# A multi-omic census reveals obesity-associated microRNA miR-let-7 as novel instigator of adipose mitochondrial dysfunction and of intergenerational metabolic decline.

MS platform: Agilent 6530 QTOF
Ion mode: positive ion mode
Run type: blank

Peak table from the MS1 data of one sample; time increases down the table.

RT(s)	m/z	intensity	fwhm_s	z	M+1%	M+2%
308	736.272	1.3e3	2	2	62	-
308	268.067	1.2e3	3	-	-	-
308	254.083	3.2e3	3	2	23	-
308	536.122	3.1e3	3	-	-	-
308	553.163	2.8e3	3	-	-	-
308	1041.293	2.3e3	3	-	-	-
308	213.051	1.4e3	3	-	-	-
308	266.562	1.3e3	2	-	-	-
308	253.590	1.1e3	2	-	-	-
308	695.263	9.1e2	9	-	-	-
309	1031.334	3.3e3	2	1	41	16
309	605.107	1.4e3	4	-	-	-
309	646.282	1.3e3	6	-	-	-
309	541.118	1.1e3	3	-	-	-
309	616.283	1.0e3	4	-	-	-
309	765.382	1.5e3	7	-	-	-
309	719.244	1.4e3	1	-	-	-
309	158.962	9.5e2	6	-	-	-
309	352.123	8.4e2	6	-	-	-
309	211.110	1.9e3	5	-	-	-
309	763.268	1.7e3	2	-	-	-
309	717.249	1.2e3	2	-	-	-
309	307.097	9.9e2	3	-	-	-
309	274.166	8.5e2	4	-	-	-
310	180.160	1.9e3	3	-	-	-
310	697.258	1.1e3	4	-	-	-
310	498.192	9.2e2	2	-	-	-
310	651.229	9.2e2	2	-	-	-
310	89.060	2.5e3	3	-	-	-
310	1047.364	1.0e3	2	-	-	-
310	45.034	8.2e2	5	-	-	-
310	569.191	3.5e3	3	1	26	-
310	276.097	3.4e3	3	-	-	-
310	514.240	2.8e3	2	1	32	-
310	519.191	2.8e3	2	1	28	-
310	813.356	1.3e3	4	-	-	-
310	345.135	7.9e2	5	-	-	-
311	769.336	2.7e3	8	1	45	-
311	580.150	2.6e3	3	-	-	-
311	539.202	2.3e3	2	2	69	-
311	579.148	2.3e3	2	-	-	-
311	597.190	2.3e3	3	-	-	-
311	165.091	1.9e3	3	-	-	-
311	598.182	8.9e2	3	-	-	-
311	622.150	3.2e3	2	-	-	-
311	291.577	3.2e3	3	-	-	-
311	292.078	2.3e3	3	-	-	-
311	275.102	2.0e3	3	2	43	-
311	649.131	1.6e3	4	-	-	-
311	813.364	1.5e3	7	-	-	-
311	288.576	1.1e3	3	-	-	-
311	493.098	7.7e2	3	-	-	-
311	589.154	1.4e3	2	-	-	-
312	764.381	3.1e3	7	-	-	-
312	808.406	1.6e3	6	-	-	-
312	294.205	1.4e3	3	-	-	-
312	761.277	7.9e2	5	-	-	-
312	835.346	1.9e3	6	-	-	-
312	690.308	1.0e3	7	-	-	-
312	542.223	9.2e2	3	-	-	-
313	165.093	9.3e2	5	-	-	-
313	613.217	3.3e3	3	-	-	-
313	558.265	2.5e3	2	-	-	-
313	666.173	1.9e3	2	-	-	-
313	693.158	1.8e3	2	-	-	-
313	297.116	1.6e3	3	-	-	-
313	642.209	8.1e2	2	-	-	-
313	857.382	7.6e2	3	-	-	-
313	624.172	2.1e3	1	-	-	-
313	641.214	1.9e3	2	-	-	-
313	623.176	1.7e3	2	-	-	-
313	312.596	1.0e3	2	-	-	-
314	541.208	3.5e3	3	1	35	-
314	298.111	2.1e3	2	-	-	-
314	633.187	2.0e3	2	-	-	-
314	158.962	1.2e3	4	-	-	-
314	734.340	7.9e2	3	-	-	-
314	748.312	7.9e2	2	-	-	-
314	101.081	1.1e3	3	-	-	-
314	700.189	9.4e2	3	-	-	-
314	331.207	9.3e2	5	-	-	-
314	852.429	8.7e2	5	-	-	-
314	751.188	3.2e3	2	1	38	-
314	404.705	1.3e3	5	-	-	-
314	734.328	8.0e2	6	-	-	-
314	635.181	8.0e2	3	-	-	-
315	217.990	1.1e3	3	-	-	-
315	110.012	8.3e2	6	-	-	-
315	319.127	1.4e3	3	2	44	-
315	694.150	9.5e2	2	-	-	-
315	259.018	7.8e2	3	-	-	-
315	673.193	7.6e2	4	-	-	-
315	602.280	2.3e3	2	1	33	-
315	657.242	1.6e3	2	1	41	-
315	737.187	1.6e3	2	-	-	-
315	667.200	1.4e3	2	-	-	-
315	744.215	1.3e3	2	1	42	-
315	879.374	1.2e3	4	-	-	-
315	320.121	1.1e3	2	-	-	-
315	668.203	1.1e3	2	-	-	-
315	685.238	1.1e3	2	-	-	-
315	234.034	7.6e2	3	-	-	-
316	585.231	2.9e3	2	-	-	-
316	811.187	1.1e3	3	-	-	-
316	672.205	9.4e2	3	-	-	-
316	586.242	9.0e2	4	-	-	-
316	691.195	8.2e2	5	-	-	-
316	145.122	2.8e3	2	-	-	-
316	89.059	2.5e3	2	-	-	-
316	629.231	1.8e3	1	-	-	-
316	607.225	1.2e3	2	-	-	-
316	45.035	9.8e2	2	-	-	-
316	710.196	9.0e2	3	-	-	-
316	485.201	1.1e3	4	-	-	-
316	132.003	8.4e2	14	-	-	-
317	90.008	1.2e3	3	-	-	-
317	123.056	8.0e2	4	-	-	-
317	839.241	3.2e3	2	1	34	-
317	678.539	1.8e3	2	-	-	-
317	341.142	1.1e3	2	-	-	-
317	781.209	8.4e2	2	-	-	-
317	729.262	7.9e2	1	-	-	-
317	358.120	1.7e3	2	-	-	-
317	404.192	1.4e3	2	-	-	-
317	360.124	9.2e2	2	-	-	-
317	712.229	8.2e2	1	-	-	-
318	701.260	1.2e3	3	1	47	-
318	179.990	7.9e2	5	-	-	-
318	232.095	1.6e3	3	-	-	-
318	307.094	1.1e3	5	-	-	-
318	651.243	8.5e2	3	-	-	-
318	643.210	7.6e2	1	-	-	-
318	158.961	1.1e3	3	-	-	-
319	431.221	9.8e2	1	-	-	-
319	307.101	8.8e2	2	-	-	-
319	757.247	1.8e3	2	1	38	-
319	924.014	1.8e3	75	-	-	-
319	390.124	1.7e3	2	-	-	-
319	763.261	1.5e3	3	-	-	-
319	110.010	1.1e3	14	-	-	-
319	883.267	9.8e2	2	-	-	-
319	382.133	1.1e3	2	-	-	-
319	726.597	8.9e2	2	-	-	-
319	195.993	8.5e2	4	-	-	-
320	690.320	1.6e3	3	-	-	-
320	440.174	1.4e3	3	-	-	-
320	475.155	3.4e3	2	-	-	-
320	251.163	2.5e3	2	-	-	-
320	401.145	2.5e3	3	2	41	-
320	374.182	2.4e3	2	2	40	-
320	122.964	1.9e3	16	-	-	-
320	448.217	1.5e3	2	-	-	-
320	136.052	1.5e3	5	-	-	-
320	394.164	8.8e2	2	-	-	-
320	491.127	8.0e2	2	-	-	-
321	396.165	2.6e3	1	-	-	-
321	412.133	1.2e3	2	-	-	-
321	90.977	8.2e2	4	-	-	-
321	769.631	7.8e2	2	-	-	-
321	185.116	1.3e3	5	-	-	-
321	125.001	1.3e3	4	-	-	-
321	734.342	1.2e3	3	-	-	-
321	130.159	1.4e3	7	-	-	-
321	158.965	1.3e3	5	-	-	-
321	423.158	1.1e3	3	-	-	-
321	739.286	7.9e2	3	-	-	-
322	415.168	2.7e3	3	2	55	-
322	694.142	2.4e3	1	-	-	-
322	109.077	7.9e2	5	-	-	-
322	415.174	2.3e3	2	2	66	-
322	829.339	1.1e3	2	-	-	-
322	418.676	1.1e3	2	-	-	-
322	116.071	1.1e3	4	-	-	-
322	202.217	1.8e3	2	-	-	-
323	167.013	1.7e3	12	-	-	-
323	154.968	1.1e3	11	-	-	-
323	353.154	7.8e2	3	-	-	-
323	302.042	2.7e3	2	-	-	-
323	852.433	2.3e3	2	1	53	-
323	492.243	1.6e3	2	-	-	-
323	437.186	1.3e3	3	-	-	-
323	857.391	8.7e2	2	-	-	-
323	123.054	8.0e2	6	-	-	-
323	251.095	1.8e3	2	-	-	-
323	246.135	9.7e2	2	-	-	-
323	184.986	9.7e2	11	-	-	-
324	230.176	1.9e3	2	-	-	-
324	252.155	1.1e3	2	-	-	-
324	959.959	8.0e2	3	-	-	-
324	125.986	3.5e3	54	-	-	-
324	262.237	2.3e3	2	1	23	-
324	451.213	1.8e3	1	2	53	-
324	110.014	1.0e3	4	-	-	-
324	151.111	3.2e3	3	1	15	-
324	441.293	8.1e2	6	-	-	-
325	151.109	3.4e3	3	1	14	-
325	264.157	1.5e3	2	-	-	-
325	536.269	2.4e3	1	1	26	-
325	470.750	1.4e3	2	2	80	-
325	184.987	9.1e2	2	-	-	-
326	68.994	1.8e3	4	-	-	-
326	171.139	1.6e3	2	-	-	-
326	153.129	1.0e3	1	-	-	-
326	268.064	9.7e2	5	-	-	-
326	368.261	9.0e2	2	-	-	-
326	140.068	3.6e3	10	-	-	-
326	156.042	1.1e3	11	-	-	-
326	149.986	9.4e2	18	-	-	-
326	284.095	8.2e2	1	-	-	-
326	142.961	8.1e2	15	-	-	-
326	136.051	1.5e3	2	-	-	-
326	152.021	9.8e2	4	-	-	-
327	580.293	1.3e3	2	-	-	-
327	391.285	1.1e3	7	-	-	-
327	550.206	9.1e2	3	-	-	-
327	165.042	2.1e3	3	-	-	-
327	417.131	1.4e3	3	-	-	-
327	315.262	1.3e3	1	-	-	-
327	412.289	1.0e3	3	-	-	-
327	115.013	7.7e2	2	-	-	-
328	345.051	3.7e3	3	1	20	-
328	253.045	3.7e3	2	-	-	-
328	505.180	3.1e3	2	1	30	-
328	461.155	2.9e3	2	-	-	-
328	118.086	2.7e3	43	-	-	-
328	493.056	2.0e3	2	-	-	-
328	143.512	1.8e3	2	-	-	-
328	455.100	1.8e3	1	-	-	-
328	144.530	1.6e3	3	-	-	-
328	391.282	1.4e3	46	-	-	-
328	135.526	1.3e3	2	-	-	-
328	663.174	1.2e3	2	-	-	-
328	263.001	1.2e3	2	-	-	-
328	440.177	1.2e3	4	-	-	-
328	113.963	1.1e3	2	-	-	-
328	550.212	9.7e2	4	-	-	-
328	173.032	1.4e3	3	-	-	-
328	471.072	1.2e3	2	1	40	-
328	148.050	1.1e3	2	-	-	-
328	279.049	1.0e3	2	-	-	-
328	419.313	1.7e3	9	1	40	-
328	144.034	9.5e2	3	-	-	-
328	456.314	8.6e2	1	-	-	-
329	216.196	1.7e3	1	-	-	-
329	100.157	1.3e3	14	-	-	-
329	178.123	1.2e3	17	-	-	-
329	295.148	9.3e2	3	-	-	-
329	195.125	9.1e2	13	-	-	-
330	228.231	1.1e3	2	-	-	-
330	145.079	9.7e2	3	-	-	-
330	241.110	1.2e3	2	-	-	-
330	258.134	3.1e3	2	1	16	-
330	159.080	1.4e3	2	-	-	-
330	217.104	9.2e2	6	-	-	-
331	136.053	1.6e3	16	-	-	-
331	186.221	1.1e3	1	-	-	-
331	594.231	9.4e2	5	-	-	-
331	116.976	8.9e2	8	-	-	-
331	199.133	1.1e3	2	-	-	-
332	185.113	8.1e2	7	-	-	-
332	440.180	7.6e2	2	-	-	-
332	91.505	1.1e3	2	-	-	-
332	184.990	8.7e2	5	-	-	-
332	389.248	8.6e2	4	-	-	-
332	263.079	1.1e3	1	-	-	-
332	384.292	9.5e2	2	-	-	-
333	179.031	2.4e3	2	-	-	-
333	357.056	2.2e3	2	-	-	-
333	329.098	1.9e3	2	-	-	-
333	203.070	1.5e3	2	-	-	-
333	316.026	1.5e3	2	-	-	-
333	184.985	1.1e3	12	-	-	-
333	359.204	3.3e3	2	-	-	-
333	397.167	1.3e3	2	-	-	-
333	677.328	7.7e2	5	-	-	-
334	178.122	1.2e3	8	-	-	-
334	88.510	8.5e2	3	-	-	-
334	227.126	8.3e2	4	-	-	-
334	425.215	3.3e3	2	1	22	-
334	97.969	2.2e3	32	-	-	-
334	403.229	1.5e3	2	-	-	-
334	311.144	7.8e2	2	-	-	-
334	154.969	1.1e3	11	-	-	-
335	469.241	1.7e3	1	-	-	-
335	81.938	1.4e3	43	-	-	-
335	499.111	1.1e3	2	-	-	-
335	263.075	1.3e3	2	-	-	-
335	455.149	1.0e3	2	-	-	-
336	390.211	3.2e3	2	-	-	-
336	100.158	1.4e3	3	-	-	-
336	287.268	1.3e3	2	-	-	-
336	199.136	1.2e3	4	-	-	-
336	195.994	1.2e3	24	-	-	-
336	237.111	1.1e3	2	-	-	-
336	84.960	1.0e3	13	-	-	-
336	130.007	8.1e2	3	-	-	-
336	395.161	2.5e3	3	-	-	-
336	217.107	1.0e3	4	-	-	-
336	367.175	3.4e3	7	-	-	-
336	552.337	2.7e3	2	-	-	-
336	242.284	2.1e3	2	-	-	-
336	110.011	1.2e3	13	-	-	-
337	336.149	3.2e3	3	-	-	-
337	374.101	2.9e3	5	-	-	-
337	434.236	2.1e3	2	-	-	-
337	543.137	1.8e3	2	-	-	-
337	359.134	1.4e3	3	-	-	-
337	263.079	1.4e3	4	-	-	-
337	516.200	1.2e3	2	-	-	-
337	383.156	1.6e3	4	-	-	-
337	139.964	7.7e2	12	-	-	-
338	122.964	1.6e3	16	-	-	-
338	227.180	1.1e3	2	-	-	-
338	89.009	9.6e2	19	-	-	-
338	350.066	1.5e3	5	-	-	-
338	385.175	8.1e2	2	-	-	-
338	405.202	1.2e3	2	-	-	-
338	565.178	1.0e3	2	-	-	-
338	154.965	9.9e2	3	-	-	-
338	326.141	8.5e2	4	-	-	-
338	362.217	7.9e2	6	-	-	-
339	151.110	2.6e3	7	-	-	-
339	383.151	1.5e3	4	-	-	-
339	587.167	1.4e3	3	-	-	-
339	275.043	1.4e3	2	-	-	-
339	560.225	1.3e3	3	-	-	-
339	185.118	9.7e2	6	-	-	-
339	434.201	2.6e3	2	-	-	-
339	109.100	2.6e3	2	1	12	-
339	207.083	8.5e2	3	-	-	-
339	195.127	8.4e2	5	-	-	-
340	631.192	1.4e3	2	-	-	-
340	604.252	1.3e3	2	-	-	-
340	97.970	1.5e3	3	-	-	-
340	205.087	8.4e2	2	-	-	-
340	109.943	7.7e2	5	-	-	-
340	145.984	1.3e3	14	-	-	-
340	593.234	1.3e3	16	-	-	-
340	227.125	7.7e2	3	-	-	-
341	154.969	1.0e3	4	-	-	-
341	557.161	8.6e2	2	-	-	-
341	653.229	9.4e2	3	-	-	-
341	90.008	1.2e3	8	-	-	-
341	336.183	1.1e3	2	-	-	-
341	648.276	8.7e2	2	1	62	-
341	133.098	8.2e2	8	-	-	-
342	296.255	1.3e3	2	-	-	-
342	415.230	1.3e3	1	-	-	-
342	450.270	1.1e3	2	-	-	-
342	549.214	1.0e3	2	-	-	-
342	301.283	7.8e2	2	-	-	-
343	184.989	1.3e3	4	-	-	-
343	156.042	1.2e3	12	-	-	-
343	159.969	8.5e2	10	-	-	-
344	144.140	1.1e3	2	-	-	-
344	255.158	8.1e2	4	-	-	-
345	395.147	9.7e2	5	-	-	-
345	124.086	7.9e2	25	-	-	-
345	136.052	1.8e3	8	-	-	-
345	145.986	1.7e3	7	-	-	-
345	227.132	1.1e3	2	-	-	-
345	400.078	7.6e2	2	-	-	-
345	316.282	1.4e3	3	-	-	-
345	263.075	1.3e3	9	-	-	-
345	175.037	1.1e3	3	-	-	-
345	356.356	1.1e3	2	-	-	-
346	328.320	2.5e3	2	1	27	-
346	145.983	1.3e3	4	-	-	-
346	154.969	9.2e2	3	-	-	-
346	145.115	7.6e2	2	-	-	-
346	100.157	1.7e3	19	-	-	-
346	288.262	1.2e3	2	-	-	-
346	145.080	1.1e3	2	-	-	-
346	139.963	7.9e2	12	-	-	-
346	223.989	1.9e3	20	-	-	-
346	184.986	1.3e3	15	-	-	-
346	236.163	1.1e3	4	-	-	-
346	183.986	8.0e2	2	-	-	-
346	272.260	2.0e3	3	-	-	-
346	439.182	1.4e3	4	1	30	-
346	91.505	1.2e3	8	-	-	-
346	110.010	1.2e3	17	-	-	-
347	214.180	9.0e2	4	-	-	-
347	637.264	9.0e2	9	-	-	-
347	325.161	7.8e2	3	-	-	-
347	457.273	9.8e2	5	-	-	-
347	427.154	2.3e3	3	1	24	-
347	178.121	1.5e3	4	-	-	-
347	442.331	1.3e3	3	1	39	-
348	217.104	1.2e3	13	-	-	-
348	345.275	1.5e3	3	-	-	-
348	173.077	1.0e3	15	-	-	-
348	195.125	9.5e2	5	-	-	-
348	447.287	7.9e2	6	-	-	-
349	223.169	2.7e3	2	-	-	-
349	263.126	2.0e3	3	-	-	-
349	110.013	9.4e2	3	-	-	-
349	716.124	8.3e2	13	-	-	-
349	106.086	1.7e3	34	-	-	-
349	154.967	1.1e3	19	-	-	-
